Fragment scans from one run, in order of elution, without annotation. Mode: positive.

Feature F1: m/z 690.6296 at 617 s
369.3515  418
370.3556  1000
371.3592  622

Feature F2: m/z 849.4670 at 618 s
549.4863  714
550.4895  815
551.5017  360
552.5054  466
575.5015  917
576.5049  1000
577.5171  435
578.5201  595
603.5341  125
604.5374  219

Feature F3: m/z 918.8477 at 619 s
88.1136  290
612.8831  67
613.8900  966
614.8950  206
918.8383  1000

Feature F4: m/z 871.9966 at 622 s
250.2583  269
550.4894  199
572.5718  1000
574.5939  285
598.4861  250
599.4913  208
600.6019  452
601.5146  334
854.7178  298
854.8334  249

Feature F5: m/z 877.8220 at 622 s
576.5044  430
577.5095  860
578.5144  1000
579.5235  800
580.5269  623
602.5204  385
603.5245  793
604.5280  756
605.5401  141
860.7670  250

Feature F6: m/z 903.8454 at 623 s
578.5204  67
601.5137  216
602.5206  596
603.5251  991
604.5302  1000
605.5403  634
606.5437  526
629.5413  86
630.5446  88
886.7835  455

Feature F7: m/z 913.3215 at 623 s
591.5370  24
607.8536  25
608.8602  263
609.8669  307
610.8723  251
611.8792  179
612.8845  106
613.8914  48
894.8619  35
913.3199  1000

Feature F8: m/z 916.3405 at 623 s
610.8726  59
611.8781  547
612.8850  486
613.8902  205
614.8917  27
916.3370  1000

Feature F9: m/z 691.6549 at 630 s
369.3517  826
370.3553  1000

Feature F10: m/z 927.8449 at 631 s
287.2379  136
339.2902  78
604.5383  133
605.5507  596
606.5546  1000
625.5195  177
626.5233  364
627.5357  184
628.5392  393
910.7944  346

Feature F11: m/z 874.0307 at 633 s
574.4912  420
574.5939  497
575.4988  838
576.5016  1000
577.5059  553
599.5026  418
600.5115  822
602.5165  408
856.7382  397
856.8372  572

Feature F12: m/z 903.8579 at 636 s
577.5176  67
578.5208  114
601.5176  256
602.5208  494
603.5328  601
604.5356  1000
605.5488  235
606.5515  465
630.5524  113
886.7912  172

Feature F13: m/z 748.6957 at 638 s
83.0874  20
100.1131  376
319.1944  22
369.3539  17
370.3568  22
748.6951  1000

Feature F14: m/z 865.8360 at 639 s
552.5073  136
563.5051  120
564.5060  215
565.5196  470
566.5223  846
577.5187  360
578.5219  732
580.5390  112
591.5340  484
592.5386  1000

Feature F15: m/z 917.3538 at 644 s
603.5367  161
612.8869  505
613.8920  252
614.6195  64
615.5365  78
617.5483  235
618.5478  79
619.5699  75
898.8961  333
917.3409  1000

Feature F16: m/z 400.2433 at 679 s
74.0986  44
88.1128  1000

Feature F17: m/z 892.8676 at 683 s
577.5176  87
591.5654  115
593.5853  556
619.6007  659
621.6187  137
647.6291  137
827.6571  199
857.7079  208
875.8419  124
892.8608  1000

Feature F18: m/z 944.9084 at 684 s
575.5015  71
601.5189  169
645.6172  1000
647.6318  974
671.6329  454
673.6503  109
927.8724  293

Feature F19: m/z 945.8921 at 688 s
645.6169  63
646.6206  138
647.6323  68
648.6353  195
650.6587  44
671.6264  39
672.6351  118
674.6638  46
928.8788  79
945.8823  1000

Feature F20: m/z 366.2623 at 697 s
88.1134  625
201.0462  100
223.1066  56
279.0932  1000
282.1815  40
366.2603  325

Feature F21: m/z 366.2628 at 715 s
88.1132  665
201.0459  107
279.0928  1000
331.2503  52
366.2629  275

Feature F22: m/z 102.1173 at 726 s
58.0683  1000
60.0474  819
60.0839  470
72.0827  196
74.0985  693

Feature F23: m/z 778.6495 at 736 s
116.1435  62
221.0466  134
461.2906  45
473.3283  213
725.6066  67
743.6210  735
761.6287  90
778.6554  1000

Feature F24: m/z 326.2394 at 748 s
88.1135  1000
89.1163  59
199.1472  56
225.1231  112
239.1406  47
265.9569  80
265.9881  120
266.9792  76
284.1934  74
309.2283  220

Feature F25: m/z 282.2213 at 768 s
84.0821  205
88.1134  465
162.0070  579
180.9778  1000
181.0591  203
199.1448  423
222.0649  212
223.1074  276
223.1447  219
240.1690  189

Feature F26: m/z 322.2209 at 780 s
84.0822  74
88.1137  91
97.9927  69
100.1138  74
104.9933  163
197.1042  91
239.1497  523
262.9818  712
305.2622  104
322.2213  1000

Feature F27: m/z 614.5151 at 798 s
100.1133  203
266.9977  22
281.0146  70
295.0286  25
549.3293  28
563.3454  84
579.3737  108
597.3897  29
597.4549  30
614.5159  1000

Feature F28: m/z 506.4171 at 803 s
88.1132  213
116.1434  1000
506.4172  426

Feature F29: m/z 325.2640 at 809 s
84.0823  74
88.1130  1000
223.1080  146
224.1060  74
238.1560  166
242.1855  154
264.9878  125
266.1859  72
283.1772  87
325.2622  797

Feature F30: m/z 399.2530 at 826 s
88.1128  155
102.1288  48
199.0730  79
256.9644  240
299.1620  123
312.1974  70
338.9680  712
380.9211  103
381.3132  250
399.2539  1000

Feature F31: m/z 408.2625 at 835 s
149.0232  1000
167.0331  148
279.1597  106
391.2840  637
408.2593  45

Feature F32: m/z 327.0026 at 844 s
88.1125  76
98.9846  1000
152.0611  168
153.0693  96
174.9912  610
215.0247  197
233.0360  86
250.9998  584
251.0469  105
266.9882  145

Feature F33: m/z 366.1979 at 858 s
88.1131  539
201.0457  117
279.0932  1000
366.1999  387

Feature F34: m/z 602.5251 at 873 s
88.0765  132
88.1131  1000
525.2173  41

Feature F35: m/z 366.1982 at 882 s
88.1131  561
201.0467  118
223.1075  40
279.0934  1000
366.2019  360

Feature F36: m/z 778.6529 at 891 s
116.1436  60
221.0480  151
461.2946  51
473.3286  238
725.6099  83
743.6201  759
761.6318  91
778.6575  1000

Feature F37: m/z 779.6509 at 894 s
221.0490  118
222.0494  79
462.2940  55
473.3280  99
474.3322  228
726.6157  121
743.4589  322
744.6245  1000
762.6318  110
779.6591  854

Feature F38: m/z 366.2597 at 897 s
88.1134  605
201.0454  106
279.0933  1000
331.2539  44
366.2606  247

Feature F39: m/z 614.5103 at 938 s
100.1129  205
266.9996  17
281.0144  63
295.0287  22
549.3256  16
563.3408  69
579.3735  86
597.3880  35
597.4551  35
614.5152  1000

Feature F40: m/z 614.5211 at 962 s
100.1132  202
266.9982  25
281.0143  66
295.0284  26
549.3273  24
563.3436  77
579.3735  101
597.3837  29
597.4570  36
614.5165  1000

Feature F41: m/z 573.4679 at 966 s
59.0630  221
437.2081  11
453.1717  15
513.1886  28
573.4650  1000

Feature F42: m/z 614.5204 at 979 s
100.1123  206
281.0150  80
549.3318  30
551.3109  30
563.3396  67
579.3699  118
579.5367  40
597.3813  35
597.4597  42
614.5156  1000

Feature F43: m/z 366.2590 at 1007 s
88.1130  570
201.0462  93
223.1068  40
279.0930  1000
366.2611  242

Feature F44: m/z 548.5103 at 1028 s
107.0492  152
149.0593  416
163.1112  57
167.0698  190
419.3516  874
475.4138  1000
531.4778  139

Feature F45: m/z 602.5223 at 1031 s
88.0764  56
88.1133  393
525.2180  43
542.8224  18
555.2754  19
602.5153  1000

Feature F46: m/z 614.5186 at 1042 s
100.1128  208
252.9837  16
266.9992  19
281.0133  54
549.3255  16
563.3445  69
579.3747  84
597.3824  33
597.4607  24
614.5146  1000

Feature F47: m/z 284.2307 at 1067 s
88.1133  1000
141.1045  84
143.1552  94
183.1494  70
197.1331  136
199.1410  82
201.1588  166
239.1482  166
267.1409  78
284.2300  854

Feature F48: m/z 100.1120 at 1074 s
53.0424  41
55.0581  1000
83.0878  741
100.1139  675

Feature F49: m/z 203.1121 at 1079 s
82.9994  1000
101.0084  749
142.9417  70
143.0204  249
143.0551  859
161.1025  71
185.0783  79
186.0772  91
190.0294  69
203.1126  481

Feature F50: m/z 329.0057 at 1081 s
98.9853  909
100.1108  64
162.9268  84
174.9907  476
176.9890  180
224.9732  54
251.0041  190
252.9995  404
312.1556  64
329.0073  1000

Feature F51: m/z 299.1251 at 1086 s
98.9760  115
130.9373  977
136.9194  128
186.9988  1000
198.1167  132
200.1394  110
216.9491  115
239.0397  109
243.0642  406
299.1281  894

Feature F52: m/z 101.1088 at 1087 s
55.0572  94
56.0611  188
59.0631  313
60.0460  14
83.0893  24
84.0915  218
101.1104  1000

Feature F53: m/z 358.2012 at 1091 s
256.9648  863
297.9943  48
341.0944  1000
358.1976  127

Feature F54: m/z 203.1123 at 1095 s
82.9985  929
101.0095  750
101.9513  117
101.9720  63
125.0257  86
143.0200  224
143.0544  1000
162.0046  67
173.1037  69
203.1124  363

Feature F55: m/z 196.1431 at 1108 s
69.9610  62
71.9427  99
112.0514  328
113.9515  774
136.9209  61
137.1050  68
154.0947  368
154.9776  755
179.1019  68
196.1436  1000

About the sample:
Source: Homo sapiens
Clinical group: scleroderma with PAH
Treatment: peak exercise
Method: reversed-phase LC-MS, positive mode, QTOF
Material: plasma
Data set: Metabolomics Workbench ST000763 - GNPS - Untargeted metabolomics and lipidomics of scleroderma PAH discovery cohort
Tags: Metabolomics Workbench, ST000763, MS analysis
